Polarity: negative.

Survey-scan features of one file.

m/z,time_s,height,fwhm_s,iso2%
879.164,235,7.9e1,2,-
493.059,235,3.7e2,4,-
476.053,235,8.3e1,3,-
979.115,235,8.1e1,4,-
481.057,236,3.2e2,5,-
492.093,236,1.2e2,4,-
475.043,236,9.2e1,4,-
506.110,236,2.3e3,2,19
389.121,237,2.1e2,3,-
389.125,237,2.2e2,3,-
551.172,238,1.5e2,7,-
549.079,238,7.4e1,4,-
223.058,238,6.0e2,4,-
247.062,238,2.8e2,3,-
206.053,238,1.2e2,3,-
224.065,238,9.1e1,4,-
205.046,239,7.3e2,3,-
386.115,239,6.8e2,4,-
609.144,239,4.7e2,3,8
825.155,239,2.8e2,3,-
484.032,239,2.5e2,3,14
190.026,239,1.8e2,3,-
164.046,239,1.2e2,3,-
769.214,239,8.0e1,6,61
681.238,239,2.2e2,3,13
357.134,239,9.3e1,2,-
519.184,240,2.5e2,4,-
492.104,240,1.4e2,7,-
667.190,240,1.1e2,6,-
431.188,241,5.8e2,3,-
432.197,241,1.2e2,3,-
421.165,241,1.1e2,3,-
153.091,241,8.4e1,3,-
478.072,241,7.7e1,3,-
385.185,242,4.1e2,3,-
433.204,242,2.0e2,3,-
369.080,242,1.1e2,3,-
193.049,242,1.1e2,4,-
193.052,243,1.0e2,4,-
460.128,243,1.7e2,3,-
474.104,246,2.7e2,4,-
533.158,248,8.8e1,3,-
551.175,248,1.2e2,8,-
825.239,249,1.1e2,3,-
648.162,249,9.7e1,4,-
1341.349,250,1.1e2,5,-
460.127,250,7.8e2,4,15
352.102,250,1.3e2,4,-
513.211,252,8.8e1,4,-
591.267,254,9.6e1,4,-
389.126,255,9.2e1,5,-
593.136,256,5.4e3,3,-
594.152,256,1.9e3,4,5
322.090,256,6.7e2,3,-
1187.311,256,2.1e2,3,-
692.068,256,1.9e2,4,-
693.071,256,1.7e2,4,-
646.065,256,1.4e2,3,-
262.072,256,1.2e2,3,-
160.039,256,9.5e1,3,-
467.021,256,7.5e1,3,-
402.088,256,1.7e2,4,-
915.276,256,1.5e2,3,-
969.174,256,9.4e1,2,-
968.175,257,7.6e1,4,-
235.118,257,1.0e2,3,-
420.035,257,9.4e1,5,-
581.183,259,1.2e2,3,-
623.154,260,1.1e2,3,-
739.204,262,1.1e2,4,-
753.220,262,2.5e2,4,-
385.183,263,1.4e2,4,-
480.099,263,3.5e2,3,-
475.171,263,1.3e2,3,-
402.085,264,9.2e1,3,-
582.091,264,1.5e2,4,-
521.198,266,8.2e1,4,-
797.325,268,3.3e2,4,17
813.315,268,1.8e2,4,-
617.264,268,1.0e2,3,-
1275.404,269,9.3e1,3,-
480.060,270,1.6e3,3,14
543.054,270,7.5e1,4,-
477.037,270,4.7e3,2,-
446.037,270,2.1e3,4,-
478.056,270,1.8e3,3,-
447.046,270,1.5e3,5,-
479.058,270,1.3e3,4,-
509.051,270,2.1e2,4,-
575.979,270,2.0e2,4,-
1008.047,270,1.9e2,3,-
1011.051,270,1.1e2,3,-
977.114,270,9.9e1,4,-
1010.048,270,7.7e1,3,-
547.986,270,7.4e1,4,-
448.062,271,1.6e3,2,19
464.071,272,2.9e2,4,21
530.108,273,3.6e2,3,-
510.053,273,1.8e2,4,56
485.109,273,1.2e2,4,-
431.189,274,6.9e2,3,5
824.290,274,8.7e1,3,-
578.155,277,2.6e3,4,5
676.075,277,3.7e2,4,-
677.079,277,3.6e2,4,21
1156.323,277,2.2e2,3,-
675.118,277,1.4e2,3,-
675.130,277,1.2e2,6,-
431.099,277,1.1e2,3,-
633.282,278,8.3e1,4,-
959.373,279,1.0e2,4,-
385.118,279,9.4e1,4,-
565.190,280,1.7e2,3,12
427.195,280,7.8e1,3,-
607.164,281,1.0e2,3,-
359.148,281,7.4e1,3,-
521.201,282,1.9e2,3,-
329.139,282,1.8e2,4,-
359.142,282,8.3e1,5,-
781.288,283,1.3e2,4,-
533.165,287,2.2e2,4,-
353.102,287,1.2e2,4,-
341.107,288,1.2e2,3,-
389.123,288,1.7e2,4,-
562.060,288,1.0e2,4,-
510.186,293,1.5e2,2,-
703.108,293,4.7e2,4,9
223.040,294,2.2e3,2,-
732.058,294,2.1e3,4,21
339.071,294,9.9e2,4,-
208.035,294,4.4e2,4,-
309.101,294,1.9e2,4,-
223.417,294,1.8e2,2,-
463.936,294,1.6e2,9,-
649.175,294,1.3e2,7,-
717.092,294,1.2e2,5,-
440.968,294,1.1e2,8,-
768.041,294,1.1e2,3,-
396.973,294,8.9e1,3,-
677.130,294,2.1e3,4,-
164.042,294,8.6e2,4,-
224.063,294,7.0e2,4,-
133.013,294,6.6e2,4,-
427.100,294,5.2e2,5,-
679.146,294,5.2e2,4,-
438.984,294,4.9e2,4,-
730.054,294,4.4e2,3,-
179.069,294,3.8e2,4,-
731.055,294,3.4e2,5,-
115.002,294,2.7e2,4,-
701.127,294,2.5e2,3,-
436.967,294,2.4e2,4,-
741.063,294,2.1e2,4,67
149.024,294,1.9e2,5,-
222.054,294,1.9e2,4,-
401.126,294,1.7e2,9,-
394.979,294,1.5e2,7,-
165.054,294,1.4e2,4,-
728.064,294,1.3e2,5,-
1073.146,294,1.2e2,5,-
561.125,294,1.2e2,5,-
742.060,294,1.0e2,5,-
1070.137,294,8.7e1,5,-
147.044,294,7.4e1,5,-
517.133,295,1.7e2,4,-
165.052,295,1.4e2,4,-
392.973,295,1.4e2,4,-
465.935,295,1.1e2,8,-
665.136,295,8.3e1,4,-
807.306,295,8.0e1,4,-
445.115,295,1.1e2,8,-
483.994,296,2.1e2,6,-
456.002,296,8.6e1,6,-
945.275,298,8.3e1,4,-
428.112,298,8.4e1,5,-
223.051,299,1.2e3,4,-
339.073,299,2.2e2,5,-
533.162,299,9.7e1,5,-
392.979,299,1.1e2,3,-
357.139,304,1.2e2,4,11
416.103,307,1.9e2,4,-
469.206,307,1.4e2,5,7
450.088,310,9.2e1,4,-
561.009,316,2.1e2,4,-
466.089,316,9.6e1,4,-
462.067,317,4.1e3,3,-
463.088,317,1.4e3,4,-
464.083,317,1.3e3,5,-
501.160,317,9.8e1,5,-
465.093,317,2.6e2,5,-
500.158,317,1.0e2,5,-
478.084,318,1.0e3,6,20
821.325,321,1.4e2,4,-
837.318,321,8.7e1,4,-
837.312,322,8.2e1,7,-
500.154,325,2.0e2,4,-
385.144,325,9.6e1,6,-
691.088,326,1.7e2,5,-
690.087,326,1.3e2,5,-
591.163,326,2.9e3,5,10
419.092,326,1.8e2,5,-
736.095,326,1.5e2,5,-
223.062,327,7.8e1,7,-
757.237,334,7.7e1,8,-
225.114,340,7.9e1,6,-
508.098,342,2.0e2,5,-
492.102,343,2.1e2,5,17
543.170,343,8.4e1,7,-
601.267,344,9.6e1,5,-
736.093,345,2.1e2,7,-
367.105,345,1.5e2,5,-
691.091,345,1.3e2,5,-
591.164,345,2.7e3,6,9
367.101,345,1.5e2,4,-
223.059,345,1.4e2,5,-
223.063,346,1.3e2,7,-
464.103,351,3.9e2,5,16
519.316,356,8.2e1,4,-
529.025,358,7.6e1,6,-
575.026,358,3.8e2,9,-
478.093,359,4.0e3,7,-
477.086,359,3.9e3,6,-
476.763,359,1.7e3,4,-
476.621,359,6.7e2,4,-
1006.137,359,6.4e2,6,40
953.225,359,6.2e2,6,42
556.066,359,3.4e2,5,25
977.188,359,1.9e2,3,-
1483.261,359,1.8e2,5,98
611.976,359,1.5e2,6,-
1488.269,359,1.2e2,5,-
873.270,359,8.3e1,6,-
479.113,359,4.4e2,8,-
480.103,359,2.4e2,8,-
975.206,359,2.4e2,6,78
576.021,359,2.0e2,7,41
613.973,359,1.1e2,6,-
609.978,359,1.1e2,6,-
998.284,359,8.2e1,6,-
1017.144,359,8.0e1,5,-
547.032,360,7.9e1,8,-
991.185,360,9.2e1,6,-
476.059,361,5.0e3,5,-
492.100,363,1.2e3,10,19
353.101,363,8.9e1,6,-
592.177,364,1.1e2,5,-
430.121,364,1.0e2,7,-
551.177,371,8.6e1,8,-
592.172,371,1.5e2,5,-
591.170,372,4.5e2,11,10
519.317,376,1.1e2,8,-
478.119,390,1.2e2,7,-
623.197,390,8.4e1,5,-
506.118,401,9.4e1,7,-
444.134,408,4.9e2,8,12
116.928,421,7.9e1,85,-
458.148,450,1.1e2,6,-
530.086,537,1.9e2,19,9
675.359,602,7.8e1,10,-
170.834,641,7.8e1,42,-
197.809,644,7.9e1,81,-
197.809,646,8.1e1,3,-
197.808,659,8.5e1,50,-
265.146,677,1.5e2,6,-
265.147,697,1.5e2,31,-
197.808,716,7.4e1,65,-
168.836,776,9.1e1,41,-
485.282,779,8.6e1,39,-
263.162,794,1.2e2,3,-
485.283,796,8.7e1,11,-
172.831,809,1.1e2,9,-
168.837,816,9.7e1,61,-
405.266,835,1.0e2,23,-
172.831,839,1.3e2,120,-
405.269,841,1.2e2,6,-
168.839,844,8.1e1,4,-
170.833,848,1.5e2,123,-
901.664,851,7.5e1,12,-
168.836,857,1.1e2,79,-
170.833,873,1.5e2,85,-
655.416,877,1.3e2,9,-
903.674,902,1.0e2,13,-
263.168,902,7.8e1,7,-
134.891,907,7.8e1,9,-
293.176,910,8.5e1,12,-
903.679,912,1.5e2,14,-
395.258,912,1.4e2,8,-
116.924,924,2.9e2,93,-
405.266,924,2.5e2,104,-
263.160,927,8.5e1,3,-
627.442,930,1.2e2,15,-
263.164,931,7.5e1,4,-
293.177,932,1.0e2,22,-
134.893,932,8.6e1,30,-
887.680,932,1.4e2,11,-
683.505,934,8.1e1,25,-
293.181,936,7.7e1,6,-
683.510,938,9.9e1,4,-
381.277,939,1.1e2,7,-
1026.546,939,9.1e1,12,-
684.521,945,7.5e1,14,-
293.177,945,7.5e1,19,-
263.164,947,8.5e1,17,-
492.109,949,1.4e2,19,-
1028.538,950,1.6e2,48,-
494.103,950,1.2e2,4,53
685.508,950,7.8e1,8,-
409.275,951,9.9e1,5,-
197.807,954,1.4e2,16,-
263.161,954,8.1e1,3,-
465.332,954,7.7e1,5,-
467.314,957,5.0e2,7,-
453.334,957,1.1e2,8,-
451.331,957,7.9e1,12,-
655.507,958,2.0e2,17,23
888.687,958,1.8e2,23,-
1029.532,958,9.5e1,9,-
1026.533,960,1.7e2,20,-
916.680,960,1.8e2,18,-
263.161,961,8.6e1,13,-
409.270,962,8.4e1,4,-
845.617,964,1.1e2,13,-
905.694,964,7.8e1,12,-
697.495,964,7.8e1,5,-
846.613,966,8.1e1,26,-
917.680,967,1.2e2,20,-
900.677,967,7.8e1,11,-
1026.535,967,1.8e2,24,-
923.649,969,8.9e1,33,-
808.370,969,1.1e2,12,-
810.371,969,8.7e1,11,-
1029.542,970,9.6e1,12,-
451.334,970,7.6e1,11,-
683.501,971,1.2e3,16,16
900.681,972,8.4e1,6,-
481.331,972,1.4e2,7,-
886.681,973,8.4e1,6,-
889.686,974,1.1e2,20,-
627.442,974,8.1e1,7,-
572.423,975,2.1e3,19,9
199.806,976,1.1e2,25,-
467.321,976,9.3e1,12,-
901.665,977,2.6e3,82,-
1029.549,978,9.0e1,7,-
714.482,978,7.9e1,12,-
845.619,979,1.0e2,4,-
495.338,980,1.1e2,7,-
918.684,982,9.1e1,5,-
162.839,983,1.8e2,51,-
160.841,983,1.8e2,48,-
199.805,983,1.3e2,19,-
902.670,983,1.7e3,91,12
195.810,983,1.7e2,44,-
713.485,983,1.3e2,17,-
930.666,983,8.1e1,7,-
219.847,983,7.6e1,17,-
481.330,984,8.8e1,7,-
263.165,985,8.0e1,23,-
423.324,985,1.6e2,5,-
712.502,986,7.6e1,11,-
495.309,987,6.9e2,5,-
711.500,988,1.4e2,12,-
613.460,988,1.1e2,10,-
931.669,988,9.3e1,12,-
132.867,988,7.9e1,21,-
845.622,989,7.6e1,6,-
697.497,990,8.5e1,13,-
874.677,991,5.2e2,48,10
509.345,991,9.8e1,4,-
481.335,991,7.5e1,8,-
523.342,992,2.1e2,5,-
467.327,992,1.2e2,7,-
134.863,993,7.7e1,4,-
452.325,994,5.7e2,5,-
451.314,994,1.7e3,3,-
655.505,996,7.6e1,12,-
1021.729,996,7.4e1,6,-
263.160,997,7.6e1,3,-
943.686,997,7.4e1,12,-
905.672,998,7.6e1,9,-
873.672,1000,8.4e2,54,-
134.865,1000,1.1e2,25,-
405.269,1000,1.1e2,25,-
263.168,1000,7.6e1,4,-
905.688,1000,8.0e1,7,-
918.697,1001,1.8e2,7,-
1021.716,1001,9.6e1,7,-
481.336,1001,9.1e1,4,-
817.612,1001,7.6e1,6,-
921.633,1003,8.1e1,3,-
815.601,1003,1.4e2,10,-
859.644,1003,1.0e2,7,-
923.650,1003,8.2e1,13,-
713.496,1004,1.3e2,10,-
509.333,1004,9.7e1,7,-
907.638,1005,7.7e1,6,-
815.591,1006,1.3e2,11,-
1022.724,1006,7.6e1,22,-
671.504,1007,1.2e2,4,-
437.335,1008,1.0e2,3,-
